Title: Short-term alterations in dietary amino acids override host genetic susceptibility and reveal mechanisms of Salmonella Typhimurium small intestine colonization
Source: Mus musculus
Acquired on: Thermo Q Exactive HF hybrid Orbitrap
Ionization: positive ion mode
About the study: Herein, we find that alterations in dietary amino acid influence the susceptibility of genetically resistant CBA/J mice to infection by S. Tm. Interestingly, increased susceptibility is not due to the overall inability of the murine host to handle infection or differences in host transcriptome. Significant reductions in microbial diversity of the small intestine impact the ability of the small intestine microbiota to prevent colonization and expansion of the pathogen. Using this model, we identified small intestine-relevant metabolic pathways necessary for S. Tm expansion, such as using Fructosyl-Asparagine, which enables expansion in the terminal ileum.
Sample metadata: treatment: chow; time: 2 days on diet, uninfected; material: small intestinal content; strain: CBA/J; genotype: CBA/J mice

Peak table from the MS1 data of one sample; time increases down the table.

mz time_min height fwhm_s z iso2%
74.0964 8.77 3.3e6 2 - -
265.1294 8.77 6.7e5 6 - -
179.6271 8.77 4.8e5 7 - -
788.3417 8.78 2.4e6 5 1 -
317.2182 8.78 9.1e5 4 1 -
330.1770 8.78 6.5e5 7 - -
253.0931 8.78 7.3e5 5 - -
161.1285 8.78 7.0e5 5 - -
426.2093 8.78 3.8e6 7 1 -
180.1320 8.78 5.4e5 3 - -
625.8222 8.79 2.0e6 4 1 -
532.2519 8.79 6.6e5 5 1 -
188.1394 8.79 6.1e5 6 - -
545.2565 8.79 5.7e5 6 1 -
175.1442 8.79 2.5e6 5 1 -
363.1508 8.80 5.4e5 6 - -
626.3236 8.80 1.2e6 5 1 -
696.3308 8.80 7.1e5 6 1 -
333.1403 8.80 6.0e5 5 1 -
341.1819 8.81 9.5e5 5 1 -
306.1294 8.81 7.5e5 6 - -
287.1237 8.81 5.0e5 5 1 -
110.0712 8.81 5.3e5 6 - -
277.1030 8.82 2.2e6 5 1 -
156.0768 8.82 6.7e5 5 - -
337.1440 8.82 2.0e6 6 1 -
375.2237 8.82 1.3e6 6 1 -
440.2251 8.82 5.9e5 6 - -
398.2033 8.82 7.1e5 6 1 -
418.2659 8.82 4.8e5 6 1 -
262.1033 8.83 1.9e6 12 - -
304.1505 8.83 1.2e6 5 1 -
315.1661 8.83 7.9e5 5 1 -
235.0925 8.83 8.7e5 6 - -
575.2985 8.83 7.5e5 4 2 -
375.1985 8.83 4.7e5 6 - -
74.0964 8.84 3.5e6 12 - -
365.1819 8.84 1.6e6 5 1 -
204.0980 8.84 1.5e6 5 - -
163.0714 8.85 8.4e5 5 - -
310.1760 8.85 1.2e6 5 1 -
244.1293 8.85 6.8e5 6 - -
217.0820 8.85 6.1e5 8 - -
560.3009 8.86 4.8e5 8 - -
272.1353 8.86 3.5e6 5 1 -
130.0863 8.86 4.7e5 6 - -
205.0820 8.87 1.6e6 5 1 -
347.2288 8.87 1.3e6 5 1 -
320.1452 8.87 6.7e5 9 1 -
170.0925 8.89 8.5e5 8 1 -
589.3303 8.89 7.0e5 5 1 -
636.3041 8.89 5.0e5 6 2 -
389.2525 8.89 4.7e5 5 - -
234.1085 8.89 3.2e6 5 1 -
194.6315 8.89 8.1e5 5 2 -
884.4833 8.90 7.9e5 5 1 -
505.2691 8.90 4.7e5 5 - -
374.2397 8.90 1.5e6 6 - -
415.1934 8.91 2.5e6 5 1 -
390.2616 8.91 5.1e5 5 1 -
185.1160 8.92 6.8e5 7 2 -
369.2244 8.92 5.9e5 9 1 -
187.1260 8.92 5.5e5 6 2 -
257.1244 8.92 1.6e6 4 1 -
259.1401 8.93 3.1e6 6 1 -
258.1085 8.93 1.9e6 5 1 -
286.6688 8.93 1.6e6 5 - -
373.2444 8.93 1.1e6 6 - -
328.1060 8.93 5.1e5 22 - -
389.2395 8.93 4.6e5 5 - -
398.1852 8.93 9.5e5 6 2 -
344.1564 8.93 6.7e5 9 - -
565.3085 8.93 6.1e5 4 1 -
189.1347 8.93 5.1e5 5 - -
795.3628 8.94 1.0e6 6 1 10
572.3303 8.94 7.5e5 5 1 -
966.4598 8.94 4.8e5 5 2 -
233.6423 8.94 4.7e5 7 - -
417.2706 8.94 6.4e5 6 1 -
189.1710 8.95 1.7e6 5 1 -
343.1234 8.95 1.7e6 5 1 -
619.3484 8.95 1.4e6 4 - -
342.1394 8.95 8.0e5 4 - -
325.1129 8.95 2.7e6 5 1 -
505.1763 8.95 1.6e6 5 1 -
127.0390 8.95 9.7e5 5 - -
97.0286 8.95 7.2e5 5 - -
438.2346 8.96 7.1e5 5 1 -
406.1455 8.96 6.0e5 5 - -
145.0496 8.96 5.7e5 6 - -
527.1583 8.96 3.2e6 7 1 5
619.8500 8.96 8.8e5 4 2 -
85.0289 8.96 8.0e5 5 - -
346.1720 8.96 4.7e5 5 1 -
303.1186 8.96 9.0e5 6 1 -
305.1607 8.97 5.2e5 5 1 -
89.1077 8.97 1.3e6 5 - -
72.0808 8.98 2.8e6 5 1 -
305.1455 8.98 2.1e6 5 1 -
485.2354 8.99 5.7e5 9 - -
